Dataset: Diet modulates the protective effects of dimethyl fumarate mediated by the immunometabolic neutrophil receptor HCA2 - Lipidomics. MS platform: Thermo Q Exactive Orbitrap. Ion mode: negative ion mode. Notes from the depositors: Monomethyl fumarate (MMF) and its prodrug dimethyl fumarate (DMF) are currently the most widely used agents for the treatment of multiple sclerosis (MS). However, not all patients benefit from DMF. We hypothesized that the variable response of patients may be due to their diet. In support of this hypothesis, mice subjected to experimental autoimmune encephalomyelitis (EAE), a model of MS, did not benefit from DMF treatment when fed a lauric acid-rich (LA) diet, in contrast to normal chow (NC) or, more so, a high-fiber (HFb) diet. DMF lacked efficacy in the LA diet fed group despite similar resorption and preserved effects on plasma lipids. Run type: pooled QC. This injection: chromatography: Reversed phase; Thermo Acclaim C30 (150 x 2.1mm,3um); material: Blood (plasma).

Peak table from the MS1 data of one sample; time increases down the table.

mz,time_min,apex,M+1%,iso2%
728.473,36.52,4.3e4,-,-
771.523,36.54,4.3e4,-,-
888.599,36.57,3.5e4,-,-
503.882,36.66,4.3e4,-,-
656.716,36.66,3.7e4,-,-
571.850,36.68,2.0e5,-,-
352.854,36.68,1.7e5,-,-
557.834,36.68,1.4e5,-,-
366.869,36.68,1.4e5,-,-
420.841,36.68,1.2e5,-,-
585.866,36.68,1.1e5,-,-
434.857,36.68,9.4e4,-,-
514.801,36.68,7.6e4,-,-
500.785,36.68,7.6e4,-,-
567.856,36.68,7.1e4,-,-
779.827,36.68,6.6e4,-,-
551.785,36.68,6.5e4,-,-
366.906,36.68,6.3e4,-,-
488.829,36.68,4.3e4,-,-
738.889,36.70,7.4e5,12,-
942.851,36.70,5.9e5,19,-
1200.786,36.70,4.1e5,-,-
1268.772,36.70,3.1e5,-,-
1418.762,36.70,2.0e5,-,-
820.892,36.70,1.5e5,-,-
1024.857,36.70,1.4e5,-,-
888.881,36.70,1.4e5,-,-
752.904,36.70,1.3e5,-,-
616.929,36.70,1.3e5,-,-
956.870,36.70,1.2e5,-,-
1540.722,36.70,1.2e5,-,-
1554.736,36.70,1.1e5,-,-
840.870,36.70,8.3e4,-,-
772.883,36.70,6.2e4,-,-
1160.833,36.70,5.6e4,-,-
996.823,36.75,9.2e5,19,-
602.914,36.75,8.8e5,10,-
806.876,36.75,7.6e5,13,-
1064.811,36.75,7.4e5,19,10
670.902,36.75,7.3e5,10,-
874.864,36.75,7.0e5,13,-
534.926,36.75,5.9e5,11,-
1010.839,36.75,5.3e5,20,-
1132.798,36.75,5.2e5,27,15
452.923,36.75,5.0e5,-,-
1078.826,36.75,4.9e5,19,-
1146.814,36.75,4.6e5,20,-
1214.801,36.75,3.4e5,24,-
962.830,36.75,3.3e5,-,-
969.837,36.75,3.1e5,18,-
1003.831,36.75,2.9e5,-,-
1282.787,36.75,2.7e5,31,-
1336.759,36.75,2.7e5,49,-
1350.776,36.75,2.6e5,-,-
1098.803,36.75,2.6e5,-,-
1105.812,36.75,2.5e5,38,-
1037.824,36.75,2.5e5,31,-
1404.744,36.75,2.5e5,42,-
1030.818,36.75,2.5e5,-,-
833.862,36.75,2.4e5,-,-
935.843,36.75,2.4e5,-,-
1139.806,36.75,2.4e5,37,-
901.850,36.75,2.3e5,-,-
1071.819,36.75,2.2e5,31,-
384.935,36.75,2.2e5,-,-
1275.780,36.75,2.2e5,39,-
765.874,36.75,2.2e5,-,-
826.854,36.75,2.2e5,54,-
758.866,36.75,2.2e5,-,-
1166.791,36.75,2.2e5,-,-
894.842,36.75,2.1e5,-,-
466.938,36.75,2.0e5,-,-
867.855,36.75,2.0e5,-,-
1173.799,36.75,1.8e5,65,-
799.868,36.75,1.8e5,-,-
731.881,36.75,1.8e5,-,-
1486.750,36.75,1.7e5,-,-
1472.734,36.75,1.6e5,-,-
316.948,36.75,1.5e5,-,-
1044.835,36.75,1.5e5,-,-
684.916,36.75,1.4e5,-,-
976.846,36.75,1.4e5,-,-
690.880,36.75,1.4e5,-,-
1316.782,36.75,1.4e5,-,-
1302.766,36.75,1.1e5,-,-
1092.844,36.75,1.0e5,-,-
1202.782,36.75,9.9e4,-,-
908.858,36.75,9.6e4,-,-
697.887,36.75,9.4e4,-,-
1547.730,36.75,8.8e4,-,-
1378.751,36.75,8.7e4,-,-
383.982,36.75,8.6e4,-,-
458.002,36.75,8.3e4,-,-
929.336,36.75,8.3e4,-,-
800.370,36.75,7.5e4,-,-
1690.712,36.75,7.5e4,-,-
1364.791,36.75,7.4e4,-,-
1432.780,36.75,7.4e4,-,-
1500.764,36.75,7.3e4,-,-
532.020,36.75,7.2e4,-,-
